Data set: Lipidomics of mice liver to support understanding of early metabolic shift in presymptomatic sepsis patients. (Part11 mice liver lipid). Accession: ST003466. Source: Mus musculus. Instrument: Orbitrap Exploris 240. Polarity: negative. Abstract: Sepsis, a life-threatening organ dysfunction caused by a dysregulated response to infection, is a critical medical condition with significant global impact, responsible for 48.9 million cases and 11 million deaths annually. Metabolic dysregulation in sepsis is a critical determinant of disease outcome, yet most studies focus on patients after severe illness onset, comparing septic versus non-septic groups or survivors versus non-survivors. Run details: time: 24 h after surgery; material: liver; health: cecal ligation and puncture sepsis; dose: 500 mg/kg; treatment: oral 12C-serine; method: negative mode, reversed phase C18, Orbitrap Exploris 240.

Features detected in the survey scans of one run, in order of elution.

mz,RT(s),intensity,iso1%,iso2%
255.822,391,1.4e5,-,-
859.535,391,6.4e4,-,-
1022.424,391,5.9e4,-,-
1090.410,391,5.2e4,-,-
846.469,391,4.9e4,-,-
838.559,391,1.5e5,53,-
796.513,391,1.0e5,47,-
553.233,391,9.6e4,37,100
774.504,392,2.3e5,52,20
999.493,393,6.7e4,-,-
808.534,393,6.6e4,52,-
858.501,393,6.2e4,-,-
598.373,393,5.7e4,-,-
930.503,393,2.0e5,45,21
936.520,393,1.1e5,55,-
852.507,393,8.3e4,40,-
593.122,393,7.9e4,60,51
246.965,395,8.3e4,-,-
1066.478,395,8.1e4,-,-
593.196,395,5.4e4,-,-
274.960,396,1.1e5,-,-
552.181,396,7.2e4,-,-
924.519,396,5.5e4,-,-
498.848,396,4.9e4,-,-
576.802,396,4.9e4,-,-
570.846,396,1.5e5,-,-
856.533,396,1.5e5,55,-
297.153,396,1.5e5,-,-
434.872,396,1.4e5,-,-
519.327,396,1.3e5,-,-
790.511,396,1.2e5,54,55
248.849,396,1.1e5,-,-
638.834,396,1.0e5,-,-
918.501,396,9.2e4,59,-
544.350,396,9.1e4,-,-
529.238,396,8.9e4,-,-
545.233,396,8.1e4,-,-
446.905,396,7.8e4,-,-
294.953,396,6.7e4,-,-
562.337,396,6.3e4,-,-
368.889,396,6.2e4,-,-
446.845,396,6.0e4,-,-
486.882,396,5.7e4,-,-
586.820,396,5.6e4,-,-
641.312,396,5.6e4,-,-
300.902,396,5.3e4,-,-
219.950,396,5.0e4,-,-
549.356,396,4.9e4,-,-
931.678,397,2.6e5,48,17
372.901,397,2.4e5,-,-
563.334,397,2.3e5,39,21
248.960,397,2.0e5,-,-
887.671,397,1.8e5,79,31
378.918,397,1.8e5,-,-
502.859,397,1.5e5,-,-
485.272,397,1.4e5,-,-
530.270,397,1.3e5,33,-
514.275,397,1.3e5,38,-
226.966,397,1.3e5,-,-
531.238,397,1.3e5,32,34
576.863,397,1.1e5,-,-
778.515,397,9.3e4,63,35
246.852,397,8.7e4,-,-
528.238,397,8.0e4,-,-
529.279,397,7.0e4,-,-
525.239,397,6.7e4,-,-
250.847,397,6.4e4,-,-
456.862,397,6.3e4,-,-
320.886,397,6.2e4,-,-
530.239,397,6.2e4,-,-
541.234,397,5.8e4,-,-
930.682,397,5.8e4,-,-
563.228,397,5.8e4,-,-
312.172,397,5.6e4,-,-
524.850,397,5.4e4,-,-
362.934,397,5.3e4,-,-
545.347,398,2.0e5,30,-
610.254,398,1.6e5,44,44
531.350,398,1.2e5,-,-
321.904,398,9.1e4,-,-
322.887,398,8.4e4,-,-
356.923,398,7.9e4,-,-
575.357,398,7.4e4,-,-
544.232,398,6.9e4,-,-
316.887,398,6.9e4,-,-
245.984,398,6.0e4,-,-
265.148,398,5.7e4,-,-
217.866,398,2.6e5,-,-
560.211,398,1.7e5,-,-
352.853,398,1.7e5,-,-
544.194,398,1.7e5,21,-
208.977,398,1.5e5,-,-
590.196,398,1.5e5,62,101
229.920,398,1.4e5,-,-
566.247,398,1.3e5,-,-
486.279,398,1.3e5,-,-
231.918,398,1.1e5,-,-
624.205,398,1.1e5,24,61
367.906,398,1.1e5,-,-
420.840,398,1.1e5,-,-
227.894,398,1.1e5,-,-
599.228,398,1.0e5,-,-
252.927,398,1.0e5,-,-
241.946,398,9.9e4,-,-
361.889,398,9.8e4,-,-
307.937,398,9.7e4,-,-
554.221,398,9.5e4,-,-
579.224,398,9.4e4,-,-
205.988,398,9.1e4,-,-
605.381,398,9.0e4,34,-
365.884,398,8.4e4,-,-
573.189,398,8.0e4,-,-
228.846,398,7.7e4,-,-
299.919,398,7.3e4,-,-
418.894,398,6.0e4,-,-
293.885,398,5.8e4,-,-
278.908,398,5.6e4,-,-
739.537,398,5.6e4,-,-
283.856,398,5.5e4,-,-
550.798,398,5.3e4,-,-
429.877,398,5.2e4,-,-
623.231,398,5.1e4,-,-
410.812,398,4.9e4,-,-
504.247,398,4.9e4,-,-
561.374,399,7.1e4,43,-
737.536,400,2.2e5,-,-
885.550,400,9.1e4,30,-
935.483,400,5.4e4,-,-
951.525,400,5.3e4,-,-
1014.499,400,5.2e4,-,-
833.591,400,5.1e4,-,-
229.874,400,1.7e5,-,-
764.556,400,9.7e4,-,-
1007.481,400,5.4e4,-,-
945.512,401,1.7e5,58,-
239.903,401,1.3e5,-,-
799.527,401,1.2e5,-,-
805.524,401,9.3e4,-,-
961.482,401,6.6e4,-,-
893.492,401,6.5e4,-,-
861.544,401,6.2e4,-,-
883.539,402,1.7e5,50,-
1039.486,402,8.7e4,-,-
1109.474,402,8.1e4,-,-
687.543,402,7.6e4,-,-
859.534,402,6.4e4,-,-
328.966,402,6.3e4,-,-
862.549,402,5.8e4,-,-
492.362,402,1.6e5,-,-
780.479,402,1.1e5,-,-
921.558,403,1.8e5,-,-
1032.528,403,1.2e5,-,-
936.533,403,1.2e5,-,-
842.452,403,1.0e5,-,-
344.135,404,7.8e4,-,-
417.207,404,6.2e4,-,-
984.539,404,2.5e5,-,-
998.494,404,1.6e5,97,-
608.330,404,1.2e5,-,-
1004.490,404,1.0e5,-,-
790.536,405,2.1e5,-,-
203.074,405,2.0e5,-,-
201.071,405,1.6e5,-,-
863.536,405,1.4e5,51,-
1064.480,405,1.3e5,-,-
212.643,405,1.2e5,-,-
507.294,405,8.5e4,-,-
822.469,405,8.1e4,-,-
1001.491,405,8.0e4,-,-
868.552,406,2.7e5,-,-
911.557,406,1.3e5,-,-
971.497,406,1.3e5,-,-
449.312,406,1.3e5,-,-
836.475,406,9.7e4,-,-
872.486,406,8.2e4,-,-
965.543,406,2.1e5,66,-
222.028,406,1.1e5,-,-
227.493,406,8.8e4,-,-
212.894,406,6.7e4,-,-
729.507,407,1.6e5,-,-
985.541,407,1.3e5,-,-
791.541,407,1.3e5,-,-
1065.490,407,1.1e5,87,-
739.555,407,7.9e4,-,-
1033.532,407,7.5e4,-,-
883.434,407,5.5e4,-,-
970.493,408,2.3e5,-,-
1002.507,408,2.0e5,61,-
1037.493,408,1.7e5,-,-
900.483,408,1.6e5,38,-
996.493,408,1.6e5,97,-
1000.490,408,1.4e5,-,-
522.195,408,1.2e5,-,-
607.328,408,2.2e5,-,-
1041.487,408,2.1e5,45,-
1055.535,408,2.0e5,-,-
936.453,408,1.6e5,64,-
976.505,408,1.5e5,-,-
874.482,408,1.2e5,62,-
495.244,408,9.5e4,-,-
